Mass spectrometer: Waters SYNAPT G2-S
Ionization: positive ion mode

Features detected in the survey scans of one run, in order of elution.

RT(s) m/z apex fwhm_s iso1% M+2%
117 130.050 7.5e3 22 - -
117 116.071 7.1e3 41 - -
117 207.110 5.3e3 20 - -
117 255.134 5.0e3 12 - -
117 326.131 4.6e3 12 - -
117 167.069 3.6e3 29 - -
117 134.060 3.4e3 22 - -
117 197.092 3.1e3 32 - -
117 267.133 3.0e3 17 - -
117 139.039 2.9e3 17 - -
117 189.124 2.8e3 24 - -
117 283.126 2.8e3 24 - -
117 142.065 2.7e3 24 - -
117 159.092 2.2e3 44 - -
117 178.123 2.0e3 20 - -
117 132.081 2.0e3 29 - -
117 145.062 1.9e3 25 - -
117 108.045 1.7e3 17 - -
117 176.071 1.5e3 29 - -
117 156.077 1.5e3 37 - -
117 111.044 1.4e3 17 - -
117 155.070 1.4e3 51 - -
117 191.069 1.2e3 20 - -
120 211.057 7.5e4 17 - -
120 120.045 7.3e4 24 - -
120 190.050 7.2e4 17 - -
120 316.175 6.5e4 12 - -
120 385.145 2.9e4 29 18 -
120 162.055 2.7e4 12 - -
120 163.039 8.0e3 17 - -
120 123.044 6.7e3 17 - -
120 143.071 5.1e3 16 - -
120 258.076 4.6e3 17 - -
120 137.060 4.2e3 37 - -
120 339.068 4.1e3 32 - -
120 326.159 4.0e3 34 - -
120 196.096 3.5e3 17 - -
120 255.084 3.3e3 29 - -
120 125.060 2.3e3 24 - -
120 150.055 1.7e3 36 - -
120 183.100 1.7e3 37 - -
120 341.122 1.7e3 20 - -
120 115.054 1.6e3 44 - -
120 279.093 1.5e3 119 - -
120 154.086 1.3e3 37 - -
120 290.103 1.2e3 37 - -
125 288.180 7.1e4 12 - -
125 317.119 4.8e4 16 - -
125 185.081 1.4e4 20 - -
125 395.093 1.3e4 29 - -
125 346.222 6.1e3 34 - -
125 273.093 4.1e3 24 - -
125 127.039 3.2e3 16 - -
125 240.084 3.1e3 24 - -
125 193.049 2.5e3 37 - -
125 327.140 2.5e3 20 - -
125 210.112 2.5e3 29 - -
125 357.114 2.5e3 34 - -
125 252.084 2.4e3 29 - -
125 151.075 2.3e3 34 - -
125 425.141 2.1e3 32 - -
125 441.172 1.7e3 44 - -
125 194.080 1.3e3 32 - -
125 236.090 1.1e3 29 - -
129 290.195 1.1e4 24 - -
129 149.060 9.0e3 17 - -
129 270.078 8.4e3 34 - -
129 197.128 7.1e3 17 - -
129 192.065 5.9e3 20 - -
129 122.027 4.8e3 20 - -
129 393.078 4.4e3 37 - -
129 293.115 3.6e3 37 - -
129 325.126 3.0e3 29 - -
129 195.064 3.0e3 20 - -
129 254.100 2.8e3 25 - -
129 423.125 2.6e3 15 - -
129 320.115 1.9e3 25 - -
129 205.122 1.8e3 29 - -
129 213.110 1.6e3 17 - -
129 121.065 1.6e3 51 - -
129 313.082 1.3e3 49 - -
129 117.070 1.2e3 32 - -
132 342.190 7.9e3 15 19 -
132 340.174 7.4e3 17 - -
132 225.073 7.1e3 29 - -
132 304.211 5.9e3 12 - -
132 192.103 5.3e3 46 - -
132 381.114 5.3e3 15 - -
132 147.044 5.0e3 36 - -
132 152.071 4.7e3 29 - -
132 387.161 4.7e3 37 - -
132 314.195 4.5e3 15 - -
132 179.070 4.2e3 24 - -
132 263.101 3.7e3 42 - -
132 209.115 3.0e3 29 - -
132 359.130 2.8e3 37 - -
132 227.125 2.7e3 37 - -
132 225.123 2.6e3 25 - -
132 219.063 2.3e3 29 - -
132 105.070 1.9e3 53 - -
132 209.079 1.8e3 44 - -
132 151.112 1.8e3 49 - -
132 205.085 1.6e3 58 - -
132 193.085 1.4e3 45 - -
132 231.062 1.4e3 46 - -
132 161.097 1.3e3 44 - -
132 233.117 1.3e3 41 - -
132 189.091 1.1e3 78 - -
137 130.050 8.4e5 13 - -
137 287.099 8.0e5 13 - -
137 265.117 5.8e5 13 - -
137 129.066 1.1e5 17 - -
137 136.076 1.0e5 34 - -
137 147.077 6.6e4 17 - -
137 300.180 1.7e4 17 - -
137 267.121 8.3e3 17 - -
137 174.055 2.8e3 46 - -
137 441.137 1.6e3 29 - -
141 118.065 1.3e5 17 - -
141 177.054 3.0e4 17 11 -
141 123.044 2.8e4 17 - -
141 283.114 2.5e4 17 - -
141 397.109 1.4e4 12 - -
141 180.065 1.3e4 17 - -
141 145.029 1.3e4 17 - -
141 243.133 9.9e3 22 - -
141 272.092 9.2e3 29 - -
141 241.104 8.1e3 57 - -
141 357.151 3.8e3 24 - -
141 199.095 3.0e3 46 - -
141 467.185 2.9e3 34 - -
141 221.079 2.8e3 17 - -
141 385.110 2.4e3 29 - -
141 309.132 2.4e3 29 - -
141 371.130 2.3e3 49 - -
141 215.125 2.1e3 25 - -
146 130.066 4.0e4 17 10 -
146 326.196 6.0e3 29 - -
146 285.130 5.9e3 41 - -
146 197.117 5.8e3 29 - -
146 425.177 5.6e3 20 25 -
146 165.091 3.0e3 42 - -
146 149.023 2.4e3 22 - -
146 391.099 1.4e3 37 - -
149 302.196 8.6e4 17 15 -
149 316.212 1.9e4 17 - -
149 121.029 7.9e3 33 - -
149 423.162 4.4e3 37 21 -
149 350.086 4.2e3 29 - -
149 304.117 2.9e3 42 - -
149 345.151 2.4e3 24 - -
149 207.137 2.0e3 37 - -
149 191.143 1.6e3 17 - -
149 194.118 1.6e3 12 - -
149 469.204 1.5e3 29 - -
154 225.110 1.2e5 15 9 -
154 239.089 1.3e4 20 - -
154 146.061 1.2e4 15 - -
154 149.096 6.6e3 15 - -
154 381.116 5.9e3 15 - -
154 169.122 5.9e3 24 - -
154 328.176 5.4e3 20 - -
154 367.137 5.2e3 15 - -
154 167.107 3.3e3 15 - -
154 191.106 2.5e3 15 - -
154 121.102 1.9e3 40 - -
154 235.132 1.8e3 20 - -
154 343.136 1.8e3 57 - -
154 249.111 1.7e3 62 - -
154 133.065 1.5e3 66 - -
154 131.086 1.4e3 54 - -
158 369.152 5.6e4 17 - -
158 328.212 5.2e4 17 18 -
158 130.050 3.2e4 17 - -
158 260.186 3.2e4 12 - -
158 211.144 8.8e3 32 - -
158 135.117 4.3e3 17 - -
158 225.148 3.3e3 215 - -
158 269.136 3.2e3 20 - -
158 193.121 2.6e3 17 - -
158 201.113 2.5e3 12 - -
158 107.086 2.3e3 20 - -
158 373.146 2.2e3 62 - -
158 429.170 1.6e3 41 - -
158 277.107 1.5e3 20 - -
158 346.131 1.4e3 57 - -
158 439.157 1.3e3 24 - -
161 303.086 2.1e4 29 - -
161 330.227 1.2e4 20 - -
161 479.117 9.4e3 17 - -
161 288.085 8.9e3 20 - -
161 297.144 5.6e3 40 - -
161 387.126 4.4e3 20 - -
161 147.081 2.6e3 20 - -
161 119.086 2.0e3 77 - -
161 153.020 1.5e3 29 - -
161 211.094 1.4e3 15 - -
166 374.084 5.7e4 12 - -
166 235.169 5.3e4 20 16 -
166 130.066 3.5e4 17 - -
166 451.193 2.7e4 17 24 -
166 177.128 1.5e4 17 - -
166 429.211 1.3e4 21 21 -
166 237.073 1.3e4 17 - -
166 223.094 7.9e3 17 14 -
166 177.055 7.2e3 20 - -
166 467.159 4.6e3 21 - -
166 217.158 4.0e3 25 - -
166 471.219 3.4e3 37 - -
166 199.021 3.2e3 37 - -
166 453.207 2.8e3 62 - -
166 237.184 2.7e3 20 - -
166 489.193 1.7e3 32 - -
166 137.096 1.2e3 62 - -
166 159.117 1.2e3 54 - -
169 239.126 4.0e3 25 - -
169 109.065 1.7e3 25 - -
169 307.115 1.7e3 28 - -
169 197.081 1.2e3 21 - -
174 344.206 4.4e4 17 18 -
174 221.079 9.1e3 21 - -
174 213.112 8.3e3 28 - -
174 383.130 7.6e3 49 15 -
174 163.076 4.6e3 17 - -
174 137.060 4.5e3 17 - -
174 293.145 1.7e3 17 - -
174 359.167 1.2e3 40 - -
178 279.131 8.0e4 17 - -
178 257.149 7.3e4 21 - -
178 399.125 1.1e4 25 22 -
178 240.123 9.3e3 20 - -
178 130.050 7.9e3 17 - -
178 359.130 4.2e3 17 - -
178 230.078 3.6e3 20 - -
178 129.067 3.5e3 17 - -
178 227.125 3.2e3 20 - -
178 120.081 2.5e3 28 - -
178 265.104 2.4e3 33 - -
178 111.081 2.2e3 25 - -
178 425.140 2.0e3 25 - -
178 413.264 1.8e3 48 - -
178 113.986 1.6e3 53 - -
178 262.106 1.6e3 33 - -
183 271.078 7.5e4 17 - -
183 451.192 8.3e3 15 - -
183 316.211 6.4e3 15 - -
183 217.158 4.1e3 20 - -
183 207.100 3.8e3 40 - -
183 367.136 3.2e3 15 - -
183 388.232 3.0e3 17 - -
183 151.075 2.7e3 24 - -
183 123.081 2.6e3 15 - -
183 209.078 2.3e3 28 - -
183 253.142 1.1e3 68 - -
186 433.235 2.7e4 17 - -
186 304.154 6.3e3 37 - -
186 241.104 4.8e3 33 - -
186 298.165 4.4e3 28 22 -
186 381.114 3.2e3 17 - -
186 291.131 2.9e3 32 13 -
186 269.150 1.9e3 20 - -
186 469.167 1.7e3 20 - -
186 348.146 1.3e3 23 - -
186 203.071 1.1e3 40 - -
190 191.070 1.6e4 20 - -
190 265.143 1.9e3 23 - -
190 407.129 1.7e3 28 22 -
190 385.181 1.4e3 20 - -
190 411.164 1.1e3 15 - -
194 304.212 9.8e4 28 - -
194 463.156 2.1e4 16 23 -
194 247.132 8.5e3 16 - -
194 387.161 7.6e3 13 - -
194 229.121 7.0e3 16 - -
194 201.127 3.2e3 20 - -
194 311.147 3.1e3 23 - -
194 309.130 3.0e3 28 - -
194 427.157 2.4e3 28 23 -
194 219.138 2.1e3 16 - -
194 293.136 1.6e3 40 - -
194 173.096 1.4e3 32 - -
194 173.133 1.4e3 25 - -
194 485.138 1.3e3 16 - -
198 345.151 2.1e4 16 15 -
198 483.146 4.2e3 32 - -
198 273.167 2.6e3 16 - -
198 144.992 1.2e3 105 - -
203 385.146 1.6e4 16 19 -
203 396.167 5.0e3 20 - -
203 229.141 3.7e3 121 17 -
203 371.166 2.7e3 16 - -
203 401.112 1.9e3 28 - -
203 269.136 1.7e3 21 - -
203 139.988 1.3e3 105 - -
203 141.959 1.2e3 116 - -
206 346.221 6.7e4 20 18 -
206 181.086 1.1e4 23 - -
206 221.079 5.4e3 20 - -
206 237.043 5.4e3 23 - -
206 135.081 5.3e3 16 - -
206 449.178 1.9e3 45 - -
206 469.179 1.3e3 28 - -
206 287.146 1.3e3 28 - -
211 225.110 6.7e3 15 - -
211 332.242 6.1e3 40 18 -
211 462.232 5.2e3 28 23 -
211 411.197 1.9e3 20 - -
214 267.121 1.1e4 25 - -
214 130.050 4.8e3 16 - -
214 316.212 4.6e3 16 25 -
214 129.066 3.2e3 16 - -
214 191.107 3.2e3 12 - -
214 117.070 2.5e3 12 - -
214 387.162 2.4e3 23 - -
214 115.055 1.9e3 20 - -
214 145.102 1.7e3 40 - -
214 163.112 1.5e3 16 - -
218 344.243 3.5e4 12 - -
218 304.157 1.4e4 20 - -
218 209.116 3.5e3 15 - -
218 133.102 2.6e3 15 - -
218 231.136 1.9e3 32 - -
218 471.221 1.5e3 23 - -
218 267.157 1.3e3 32 - -
218 365.122 1.2e3 20 - -
222 483.146 2.0e4 16 21 -
222 274.201 1.1e4 16 - -
222 302.196 5.9e3 16 - -
222 249.111 2.8e3 16 - -
222 499.118 2.7e3 28 - -
222 209.153 2.7e3 16 - -
222 130.066 2.5e3 23 - -
222 240.121 2.2e3 36 - -
222 359.130 2.0e3 12 - -
222 401.141 1.9e3 25 - -
222 231.100 1.4e3 20 - -
222 203.107 1.2e3 40 - -
226 383.130 4.2e4 16 17 -
226 207.101 4.3e3 16 - -
226 473.198 2.5e3 25 - -
226 167.107 2.4e3 23 - -
226 165.055 2.2e3 13 - -
226 223.096 1.6e3 28 - -
226 357.152 1.2e3 33 - -
231 131.049 3.3e4 12 - -
231 103.055 1.8e4 16 - -
231 233.117 7.7e3 21 - -
231 425.142 4.3e3 13 - -
231 481.130 3.1e3 16 11 -
231 449.105 3.1e3 25 - -
231 137.060 3.0e3 20 - -
231 118.065 2.9e3 16 - -
231 251.126 2.8e3 16 - -
231 193.121 2.5e3 16 - -
231 290.177 2.2e3 25 - -
231 407.131 2.0e3 16 - -
231 443.152 1.7e3 25 - -
231 333.062 1.3e3 174 - -
231 423.126 1.3e3 56 - -
234 185.115 6.3e3 13 - -
234 354.226 4.3e3 21 - -
234 273.075 3.9e3 20 - -
234 113.964 2.5e3 125 - -
234 199.180 2.0e3 16 - -
234 126.972 1.5e3 113 - -
239 311.146 3.9e3 23 - -
239 195.912 2.4e3 84 - -
239 409.146 1.9e3 32 17 -
239 159.957 1.5e3 96 - -
242 358.222 2.5e3 15 - -
242 399.161 2.1e3 23 18 -
242 326.195 1.8e3 12 - -
242 469.203 1.3e3 12 - -
246 233.076 4.3e3 25 - -
246 265.104 3.9e3 31 - -
246 333.130 1.8e3 23 - -
251 137.988 2.7e3 108 - -
251 473.197 2.2e3 16 - -
251 197.128 1.3e3 15 - -
254 397.146 3.6e3 13 - -
254 221.115 1.9e3 21 - -
254 125.986 1.4e3 93 - -
259 413.141 1.8e3 28 - -
262 385.124 3.2e4 33 - -
262 193.062 1.3e4 13 - -
262 295.151 5.2e3 13 - -
282 118.068 1.2e3 12 - -
290 137.988 3.3e3 71 - -
290 113.964 2.5e3 71 - -
290 253.143 1.3e3 12 - -
290 409.183 1.1e3 23 - -
295 369.151 1.8e4 15 16 -
295 457.202 1.8e3 25 - -
295 193.122 1.3e3 15 - -
299 303.086 4.0e5 16 14 2
299 501.099 8.6e4 16 20 -
299 267.120 3.1e4 16 - -
299 325.068 1.8e4 20 - -
299 153.019 1.1e4 20 - -
299 517.068 1.1e4 20 - -
